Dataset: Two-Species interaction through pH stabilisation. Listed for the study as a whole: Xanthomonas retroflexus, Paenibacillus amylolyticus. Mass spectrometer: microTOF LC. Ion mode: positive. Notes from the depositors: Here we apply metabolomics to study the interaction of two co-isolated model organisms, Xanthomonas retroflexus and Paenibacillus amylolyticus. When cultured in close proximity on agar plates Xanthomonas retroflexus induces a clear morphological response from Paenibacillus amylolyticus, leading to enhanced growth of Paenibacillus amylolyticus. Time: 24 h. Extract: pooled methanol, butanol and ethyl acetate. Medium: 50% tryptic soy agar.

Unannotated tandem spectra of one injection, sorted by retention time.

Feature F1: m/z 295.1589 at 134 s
{"mass": [91.064,92.067,107.060,118.074,119.060,120.068,136.084,137.087],
 "i": [270,59,59,32,505,34,999,92]}

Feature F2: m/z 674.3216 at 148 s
{"mass": [143.126,147.086,227.108,233.134,244.136,245.138,261.131,268.172,407.195,504.246],
 "i": [32,88,43,120,999,101,60,43,40,50]}

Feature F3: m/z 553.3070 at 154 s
{"mass": [147.085,183.156,197.134,211.152,212.154,227.109,244.136,245.138,310.217],
 "i": [101,89,21,177,24,53,999,105,37]}

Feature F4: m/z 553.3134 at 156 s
{"mass": [147.085,169.141,183.155,197.135,211.151,212.153,227.108,244.135,245.139,292.206,310.216],
 "i": [68,26,65,24,211,22,45,999,124,27,38]}

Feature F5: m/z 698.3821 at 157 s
{"mass": [143.125,171.119,183.156,199.114,211.151,212.153,215.147,217.126,218.127,268.170,269.171,284.200,294.187,295.190,300.161,312.197,313.200,318.171,319.173,339.204,365.223,381.255,383.233,384.233,482.298,510.293,528.303,529.309],
 "i": [55,62,322,53,411,67,89,659,58,268,47,47,198,31,66,999,182,450,85,34,70,39,178,41,89,77,253,65]}

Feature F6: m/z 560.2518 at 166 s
{"mass": [120.092,141.111,169.104,217.140,245.120,246.125,270.159,298.158,316.172,392.184],
 "i": [79,134,133,69,999,98,22,56,70,75]}

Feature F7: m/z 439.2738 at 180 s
{"mass": [98.069,116.081,126.064,129.112,183.156,184.158,195.119,211.152,212.154,229.161,230.164,326.212,327.216],
 "i": [40,38,24,36,217,31,30,238,31,999,100,639,105]}

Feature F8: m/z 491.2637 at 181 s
{"mass": [120.091,136.085,137.088,183.156,229.161,230.164,235.150,236.153,245.135,246.140,263.146],
 "i": [29,364,25,28,999,116,149,24,167,29,25]}

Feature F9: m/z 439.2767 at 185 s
{"mass": [98.070,116.081,126.064,183.156,184.158,195.118,211.151,212.154,229.161,230.164,326.211,327.214],
 "i": [32,23,22,237,22,25,233,25,999,105,681,113]}

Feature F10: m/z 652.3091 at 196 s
{"mass": [98.070,136.086,155.089,171.091,183.155,211.150,212.152,226.128,229.158,230.157,233.136,261.128,279.140,280.140,281.146,286.147,356.197,374.208,375.212,442.199,443.205,471.258,539.244],
 "i": [27,63,23,22,141,291,45,25,103,21,141,123,999,153,22,22,39,79,38,82,30,28,33]}

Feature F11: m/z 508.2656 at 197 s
{"mass": [119.059,120.092,127.096,129.112,136.084,143.090,155.090,171.082,183.155,211.146,217.138,226.161,229.160,230.164,233.137,240.174,244.172,245.140,249.164,252.138,261.128,302.170,304.697,326.206,337.227,338.226,365.222,366.220],
 "i": [70,74,50,71,521,52,239,62,210,77,347,63,999,255,144,52,395,96,145,189,76,60,71,48,439,106,146,50]}

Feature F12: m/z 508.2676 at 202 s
{"mass": [119.060,120.092,127.095,129.112,136.084,147.121,155.091,183.156,217.140,226.161,229.159,233.135,240.179,244.172,245.145,252.140,253.145,261.129,268.172,304.699,337.228,338.230,365.222,366.222,371.210,399.203,454.303,484.291],
 "i": [86,216,78,102,637,182,508,355,621,141,117,306,186,999,171,442,85,179,66,146,918,187,397,103,63,93,84,114]}

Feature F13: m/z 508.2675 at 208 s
{"mass": [120.091,127.095,136.085,147.122,155.090,183.156,217.141,218.144,224.146,226.161,229.160,233.133,240.175,244.172,245.142,246.142,252.139,261.129,302.162,304.698,305.194,337.228,338.228,365.220,366.221,399.205,408.195,484.291],
 "i": [154,68,445,132,444,293,509,106,79,186,83,244,169,991,143,60,342,202,74,102,57,999,197,459,109,88,57,158]}

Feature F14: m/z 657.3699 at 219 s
{"mass": [171.157,195.118,197.136,199.150,263.144,264.147,296.202,298.219,360.195,361.197,362.198,395.262,459.260],
 "i": [51,33,27,146,619,94,23,30,999,220,22,25,33]}

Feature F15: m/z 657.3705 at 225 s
{"mass": [171.157,195.119,197.135,199.150,226.161,263.144,264.147,296.200,298.214,360.195,361.199,395.265,459.262],
 "i": [49,21,33,125,20,502,92,29,32,999,232,22,32]}

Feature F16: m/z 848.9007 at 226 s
{"mass": [217.136,226.128,227.118,244.135,245.134,323.177,324.171,341.186,342.190,343.190,346.158,363.178,434.210,446.216,474.214,475.214,488.256,490.247,530.782,531.277,532.272,571.262,656.345,684.351,685.356],
 "i": [31,40,26,396,75,29,27,999,147,33,41,30,33,29,137,36,40,28,61,41,26,28,35,128,33]}

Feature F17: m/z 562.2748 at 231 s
{"mass": [120.090,129.112,166.093,169.140,181.108,197.134,209.097,217.139,226.159,227.159,244.138,245.130,261.131,263.143,264.148,274.162,292.167,303.182,303.683,317.177,326.173,327.182,371.210,373.225,389.218,518.269,536.286,537.294],
 "i": [265,126,70,134,61,124,90,107,354,69,82,72,63,999,218,59,61,112,67,82,145,61,72,196,202,61,174,121]}

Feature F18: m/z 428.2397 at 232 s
{"mass": [120.091,153.108,169.140,171.121,197.135,198.137,199.115,202.118,209.104,236.145,263.144,264.146,268.210,270.187,279.175,280.170,284.688,296.201,297.200,298.182,299.185,360.197,367.270,369.251,379.239,395.256,397.247,398.247],
 "i": [92,69,377,245,562,78,703,54,63,77,408,75,64,62,139,229,55,415,100,999,182,85,81,299,73,106,813,121]}

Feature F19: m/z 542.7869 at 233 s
{"mass": [120.090,129.111,136.086,169.141,181.107,183.154,195.094,197.134,199.120,213.099,217.137,226.159,230.121,231.125,245.130,263.145,264.146,296.200,297.201,298.178,326.177,331.166,341.187,360.194,361.201,389.218,397.247,509.275],
 "i": [76,47,56,170,56,56,55,238,43,80,54,123,183,46,40,999,238,151,50,85,47,127,59,392,101,53,51,42]}

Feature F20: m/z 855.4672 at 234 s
{"mass": [169.141,171.124,197.135,199.117,244.136,263.145,264.148,280.168,296.201,298.182,299.184,341.184,360.196,361.199,362.199,369.254,379.239,395.265,397.248,398.247,459.261,468.320,478.300,496.314,497.316],
 "i": [35,20,52,75,37,246,32,31,72,228,34,90,999,163,20,58,25,42,400,78,40,66,48,224,67]}

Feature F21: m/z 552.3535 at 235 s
{"mass": [183.156,184.158,211.151,212.153,229.161,230.164,263.146,306.223,324.232,342.241],
 "i": [223,27,356,46,999,107,22,35,68,33]}

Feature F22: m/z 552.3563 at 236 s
{"mass": [183.156,184.159,211.152,212.154,229.162,230.164,306.223,324.234,325.233,342.245],
 "i": [211,24,358,48,999,106,37,57,21,44]}

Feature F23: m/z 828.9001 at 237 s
{"mass": [115.096,181.104,183.156,195.120,209.100,226.126,244.135,245.138,278.154,296.164,306.151,323.179,341.186,342.189,343.189,377.223,395.231,406.212,434.206,435.211,436.256,488.254,526.271,531.259,532.257,645.344,673.340,674.342],
 "i": [44,44,40,41,94,201,446,61,41,53,37,105,999,161,36,53,87,111,217,63,67,51,115,76,35,53,138,43]}

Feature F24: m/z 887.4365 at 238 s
{"mass": [120.091,136.085,155.090,183.156,211.151,217.139,233.136,240.178,245.134,252.140,261.131,263.146,268.172,326.204,337.227,338.227,365.223,366.222,383.230,390.181,408.195,480.283,481.286,512.286,562.265,627.355,772.403,773.405],
 "i": [112,111,153,257,150,94,172,104,111,221,201,91,87,96,686,139,798,135,53,78,117,999,257,81,78,127,112,56]}

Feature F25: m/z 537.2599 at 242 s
{"mass": [120.091,129.113,136.084,166.098,169.141,195.120,197.136,209.097,215.127,217.140,226.161,240.142,241.128,245.134,254.159,258.154,263.144,264.152,326.174,337.194,355.203,361.219,371.191,372.175,373.220,376.171,389.200,502.270],
 "i": [202,453,192,82,155,109,137,99,103,262,534,184,100,207,102,122,999,135,182,94,97,98,153,86,89,105,181,94]}

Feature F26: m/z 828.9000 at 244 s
{"mass": [115.096,120.089,198.130,209.101,226.127,244.136,245.134,263.142,278.157,296.166,323.176,341.185,342.189,343.189,377.216,395.230,406.208,408.259,434.206,435.208,436.252,488.250,526.268,531.257,644.342,645.343,673.340,674.340],
 "i": [65,41,36,71,205,415,70,92,46,51,79,999,165,48,40,93,77,36,188,49,53,49,133,73,40,57,117,47]}

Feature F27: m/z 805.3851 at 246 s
{"mass": [120.090,129.110,166.093,169.142,181.108,197.132,209.098,217.137,226.159,229.159,230.160,240.138,244.135,245.136,249.104,263.144,264.147,326.175,360.192,363.185,371.182,372.171,374.175,389.189,392.179,573.327,633.324,714.390],
 "i": [32,122,66,50,41,33,61,58,115,37,39,89,32,59,30,999,188,85,30,37,47,32,49,153,50,29,70,35]}

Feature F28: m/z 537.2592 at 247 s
{"mass": [120.090,129.112,136.087,166.092,169.141,181.115,195.119,197.134,209.105,215.126,217.140,218.142,226.160,240.142,241.127,245.135,258.151,263.143,264.150,326.172,355.198,360.193,371.192,372.174,376.171,389.195,486.251,502.266],
 "i": [132,341,130,68,260,70,81,115,108,92,196,78,470,158,90,160,124,999,129,193,81,82,162,96,96,150,71,99]}

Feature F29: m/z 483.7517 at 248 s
{"mass": [120.090,140.079,169.141,170.143,184.149,185.097,197.134,198.138,263.146,264.145,266.120,292.133,294.184,296.204,297.203,310.145,311.147,360.195,361.199,367.272,381.216,382.216,393.252,395.267,396.270,409.211,410.212,480.280],
 "i": [119,125,744,66,76,63,700,76,999,190,86,205,101,728,177,275,75,379,67,87,251,65,172,366,92,275,80,56]}

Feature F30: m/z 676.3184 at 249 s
{"mass": [120.092,129.113,166.094,169.143,201.111,217.138,226.162,229.117,245.134,263.144,264.147,326.176,328.177,342.181,376.177,389.222,417.219,633.339],
 "i": [112,112,79,108,84,172,278,53,112,999,204,57,73,57,190,93,100,53]}

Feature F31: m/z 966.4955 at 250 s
{"mass": [169.142,263.145,264.148,296.202,310.144,360.197,361.199,362.201,381.216,409.212,410.214,459.260,480.284,508.279,509.279,607.348],
 "i": [49,212,37,20,42,999,162,25,63,166,32,22,44,195,44,26]}

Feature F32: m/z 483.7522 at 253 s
{"mass": [140.083,169.140,184.150,185.096,195.115,197.136,198.139,263.145,264.147,266.129,268.205,292.135,294.187,296.203,297.203,310.144,311.152,337.187,360.195,361.199,367.275,381.215,382.226,393.255,394.251,395.263,396.272,409.211],
 "i": [54,640,77,56,57,462,55,999,226,64,75,131,61,723,172,213,60,64,500,75,103,183,58,205,73,416,60,281]}

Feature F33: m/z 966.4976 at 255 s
{"mass": [169.142,263.145,264.149,268.205,310.143,360.195,361.199,362.197,381.216,409.211,410.214,459.261,480.281,508.279,509.280,607.345],
 "i": [38,163,44,27,43,999,206,35,55,171,45,22,55,223,67,25]}

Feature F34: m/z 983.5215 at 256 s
{"mass": [169.143,263.145,264.142,292.138,360.195,361.203,362.195,381.223,409.210,459.265,480.286,508.277,509.282,607.346],
 "i": [28,115,26,45,999,228,34,46,115,37,45,225,61,42]}

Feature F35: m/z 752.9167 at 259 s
{"mass": [169.141,183.153,189.095,195.117,197.135,211.152,229.160,230.124,263.146,264.150,265.150,296.202,308.198,360.195,361.199,362.204,391.238,395.268,409.242,537.301,620.339,638.350,650.382],
 "i": [37,33,73,40,38,68,31,22,596,112,21,46,46,999,169,27,23,26,42,28,25,44,24]}

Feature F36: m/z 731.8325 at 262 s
{"mass": [166.095,169.143,197.134,209.101,217.141,226.162,227.159,245.123,246.124,263.146,264.148,292.137,310.146,326.176,340.135,341.138,342.175,360.190,381.215,389.219,409.211,410.222,455.266,459.216,508.275,583.321,714.383,715.381],
 "i": [45,93,77,64,194,340,44,236,48,999,242,55,85,86,133,37,44,52,106,65,167,45,56,46,141,88,72,38]}

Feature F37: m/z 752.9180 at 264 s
{"mass": [126.064,169.139,183.155,189.095,195.118,197.136,211.151,263.144,264.146,308.200,360.195,361.199,362.199,409.240,537.304,620.341,638.350,639.357,650.382],
 "i": [22,21,22,32,29,23,38,586,96,44,999,224,41,38,24,23,53,21,22]}

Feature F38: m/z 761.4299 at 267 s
{"mass": [169.140,183.156,195.121,211.152,263.145,264.149,296.201,308.200,360.194,361.198,362.202,409.244,537.304,638.350,707.399,751.440],
 "i": [20,29,36,44,487,98,21,40,999,190,38,28,23,48,24,30]}

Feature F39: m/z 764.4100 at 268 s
{"mass": [183.154,195.121,197.133,211.150,263.145,264.147,308.201,360.195,361.196,362.200,409.246,459.263,638.351,707.397,708.408,751.444],
 "i": [27,20,39,38,472,75,44,999,188,39,22,20,39,37,22,22]}

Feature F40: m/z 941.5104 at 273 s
{"mass": [136.085,169.142,181.104,183.156,197.135,211.151,231.177,258.109,264.139,275.107,292.134,293.133,310.215,324.232,326.178,404.147,421.174,422.173,441.308,442.312,518.221,559.330,615.875,616.377,617.295,730.379,730.961,731.431],
 "i": [371,234,236,112,127,163,186,128,105,170,999,170,126,134,62,92,770,139,272,80,62,59,85,77,151,105,83,57]}

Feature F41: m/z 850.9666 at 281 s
{"mass": [169.141,183.156,197.135,211.152,231.177,310.214,324.233,338.138,339.140,409.211,410.218,437.206,438.208,441.309,442.309,461.273,461.771,510.805,517.811,550.288,551.294,607.310,615.877,616.379,616.854,630.843,631.342,711.396],
 "i": [517,161,94,267,406,74,129,546,83,539,116,999,188,240,83,113,63,76,67,252,54,96,82,62,52,66,56,58]}

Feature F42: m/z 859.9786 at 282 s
{"mass": [169.142,183.156,197.136,211.152,231.177,310.213,324.233,338.138,339.141,409.212,410.216,437.206,438.208,441.310,442.313,461.271,503.818,510.804,517.815,518.316,550.288,551.294,607.311,615.877,616.856,630.842,631.345,679.876],
 "i": [481,180,79,208,456,56,174,490,80,479,116,999,202,300,71,84,56,62,82,61,310,81,123,73,62,105,84,55]}

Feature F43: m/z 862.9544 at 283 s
{"mass": [169.141,183.156,197.134,211.151,231.177,232.179,310.215,324.233,338.138,339.142,367.236,409.210,410.218,437.206,438.208,441.309,442.311,461.274,461.772,517.813,550.289,551.292,607.311,615.876,616.378,616.857,630.844,631.346],
 "i": [568,187,101,240,459,67,76,180,466,85,71,535,130,999,242,316,100,82,64,86,300,94,113,83,68,65,96,77]}

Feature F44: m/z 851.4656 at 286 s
{"mass": [169.141,183.157,197.134,211.151,231.177,232.181,310.212,324.231,338.138,339.141,367.235,409.209,410.215,437.203,438.208,441.307,442.310,461.278,510.807,517.813,522.294,550.288,551.294,607.308,615.877,616.862,626.379,630.842],
 "i": [480,178,125,244,457,59,67,203,423,104,81,518,135,999,231,245,75,68,77,68,59,288,82,91,63,66,58,65]}

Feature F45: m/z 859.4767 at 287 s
{"mass": [169.142,183.156,197.136,211.151,231.177,232.178,310.213,324.231,338.136,339.138,367.235,409.210,410.216,437.204,438.210,441.308,442.308,461.273,510.810,517.812,522.296,550.286,551.292,607.307,616.371,616.856,630.842,711.394],
 "i": [460,166,115,263,598,76,93,228,437,90,95,464,130,999,185,344,84,74,64,94,63,377,69,114,62,63,105,81]}

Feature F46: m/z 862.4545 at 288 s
{"mass": [169.141,183.154,184.160,197.134,211.152,231.176,232.175,324.233,338.137,339.141,367.236,409.213,410.213,412.742,437.203,438.207,439.213,441.310,442.309,461.272,511.311,550.284,551.290,607.310,616.857,630.839,631.339,711.391],
 "i": [524,166,61,120,218,679,158,246,469,134,62,431,188,66,999,242,84,346,124,135,75,324,72,95,64,122,84,67]}

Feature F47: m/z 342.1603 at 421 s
{"mass": [105.047,145.042,152.075,165.080,166.086,167.094,168.097,176.067,177.079,178.085,179.093,180.097,194.079,195.088,196.092,205.075,206.079,223.082,224.087,225.090,233.067,234.072,251.102,252.095],
 "i": [31,22,41,49,37,532,104,22,96,237,254,37,89,648,77,318,59,999,176,26,358,72,74,30]}

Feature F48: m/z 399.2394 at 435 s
{"mass": [98.071,128.078,138.137,144.075,156.073,166.129,184.141,185.142,199.079,212.135,230.145,284.263,352.325,353.327,354.326],
 "i": [51,25,178,29,32,57,300,27,20,73,41,30,999,217,59]}

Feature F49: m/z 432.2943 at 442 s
{"mass": [172.120,173.124,200.114,201.115,218.124,219.126,246.116,264.137,386.308,387.310,388.320],
 "i": [227,27,166,42,530,74,63,27,999,273,41]}

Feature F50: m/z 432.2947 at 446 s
{"mass": [91.064,120.092,172.120,173.119,200.113,201.116,218.125,219.128,246.116,264.130,386.308,387.310,388.310],
 "i": [24,23,116,20,96,32,553,65,87,32,999,277,27]}

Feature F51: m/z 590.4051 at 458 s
{"mass": [121.075,133.095,147.089,165.099,177.123,209.124,221.147,247.210,248.216,273.230,291.235,292.241,335.265,447.263],
 "i": [148,116,92,188,104,69,48,999,203,70,922,215,39,35]}
